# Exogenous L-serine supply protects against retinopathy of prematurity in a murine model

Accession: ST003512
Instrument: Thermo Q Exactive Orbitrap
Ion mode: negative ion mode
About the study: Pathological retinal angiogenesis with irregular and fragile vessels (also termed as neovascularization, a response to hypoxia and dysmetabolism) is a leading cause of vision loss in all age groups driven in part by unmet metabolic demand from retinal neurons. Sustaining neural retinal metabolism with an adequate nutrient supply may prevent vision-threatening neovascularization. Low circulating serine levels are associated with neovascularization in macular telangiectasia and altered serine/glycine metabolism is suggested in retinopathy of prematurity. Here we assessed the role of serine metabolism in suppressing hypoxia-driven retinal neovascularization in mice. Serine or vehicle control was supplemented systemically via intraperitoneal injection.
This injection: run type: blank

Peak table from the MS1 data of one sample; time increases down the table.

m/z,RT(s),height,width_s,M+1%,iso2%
211.9119,1486,5.4e3,25,-,-
295.7687,1487,5.8e3,55,-,-
120.0188,1490,3.1e4,50,-,-
218.9748,1490,8.3e3,36,-,-
88.4999,1490,5.6e3,47,-,-
172.9151,1493,3.0e4,12,-,-
118.9918,1493,9.7e3,58,-,-
147.0283,1493,7.1e3,32,-,-
119.0395,1497,8.5e3,10,-,-
136.9350,1500,1.7e4,11,-,-
175.0609,1500,5.5e3,10,-,-
172.9979,1501,1.9e4,14,-,-
154.9810,1501,1.1e4,14,-,-
119.0388,1501,1.0e4,32,-,-
114.9003,1501,1.0e4,179,-,-
76.9808,1501,9.4e3,10,-,-
172.9276,1503,1.9e4,226,-,-
78.3947,1503,6.2e3,36,-,-
136.9349,1504,1.4e4,12,-,-
84.7909,1504,6.9e3,17,-,-
137.0261,1509,1.8e4,94,-,-
95.9842,1509,8.8e3,48,-,-
78.3942,1509,6.8e3,28,-,-
149.0453,1509,5.9e3,25,-,-
84.7911,1511,5.8e3,29,-,-
120.0188,1512,3.1e4,120,-,-
147.0283,1512,7.0e3,29,-,-
175.0609,1513,6.1e3,37,-,-
172.9154,1519,3.0e4,21,-,-
136.9350,1523,1.8e4,12,-,-
121.0197,1527,6.0e3,18,-,-
94.9627,1529,3.1e4,11,-,-
134.8633,1529,8.2e3,69,-,-
118.9925,1534,8.3e3,22,-,-
148.9716,1536,2.0e4,168,-,-
183.9985,1536,6.2e3,17,-,-
172.9147,1543,2.4e4,12,-,-
147.0284,1543,6.5e3,11,-,-
207.0107,1544,5.8e3,77,-,-
172.9985,1547,2.0e4,21,-,-
76.9567,1547,9.4e3,23,-,-
76.9812,1547,7.3e3,8,-,-
78.3941,1547,6.3e3,26,-,-
94.9956,1549,3.6e4,7,-,-
175.0609,1549,6.8e3,11,-,-
258.8803,1552,6.3e3,41,-,-
176.9277,1555,2.1e4,128,-,-
78.3943,1558,6.6e3,32,-,-
154.9117,1559,1.1e4,10,-,-
147.0282,1559,6.9e3,12,-,-
84.7905,1559,5.8e3,18,-,-
94.9628,1560,3.5e4,12,-,-
76.9809,1560,1.0e4,50,-,-
76.9567,1560,7.6e3,10,-,-
175.0609,1560,7.3e3,25,-,-
172.9971,1562,2.2e4,19,-,-
68.0128,1563,9.1e3,10,-,-
161.0454,1563,7.1e3,8,-,-
78.3937,1563,5.9e3,14,-,-
136.9350,1564,1.8e4,14,-,-
119.0235,1567,7.7e3,21,-,-
342.9966,1569,6.5e3,28,-,-
78.3951,1571,6.6e3,19,-,-
172.9156,1574,3.0e4,19,-,-
76.9564,1574,1.0e4,18,-,-
84.7915,1574,6.3e3,12,-,-
88.4996,1576,5.9e3,71,-,-
95.9843,1577,7.1e3,36,-,-
121.0197,1577,6.4e3,30,-,-
102.0547,1577,5.6e3,22,-,-
136.9349,1578,1.8e4,18,-,-
78.3942,1578,6.7e3,14,-,-
180.9900,1578,6.2e3,19,-,-
175.0609,1580,7.4e3,18,-,-
172.9975,1581,2.3e4,15,-,-
154.9803,1581,1.2e4,15,-,-
119.0388,1581,1.0e4,65,-,-
133.9901,1585,8.1e3,16,-,-
149.0451,1585,6.0e3,12,-,-
341.1944,1586,6.1e3,27,-,-
159.0661,1588,9.1e3,21,-,-
172.9150,1589,3.0e4,22,-,-
499.1480,1589,6.2e3,67,-,-
216.9204,1591,1.4e4,199,-,-
173.9604,1593,8.4e3,181,-,-
176.9277,1595,2.4e4,22,-,-
118.9918,1596,9.6e3,26,-,-
136.9350,1599,2.2e4,32,-,-
196.9020,1602,6.4e3,14,-,-
119.0235,1603,7.2e3,33,-,-
93.0081,1603,5.5e3,10,-,-
147.0283,1604,7.6e3,44,-,-
175.0609,1609,9.0e3,25,-,-
74.9925,1611,7.0e3,18,-,-
138.0294,1611,5.6e3,18,-,-
118.9924,1613,9.1e3,19,-,-
94.9956,1614,2.8e4,14,-,-
154.9117,1617,1.2e4,19,-,-
78.3936,1618,7.2e3,40,-,-
172.9978,1620,2.3e4,27,-,-
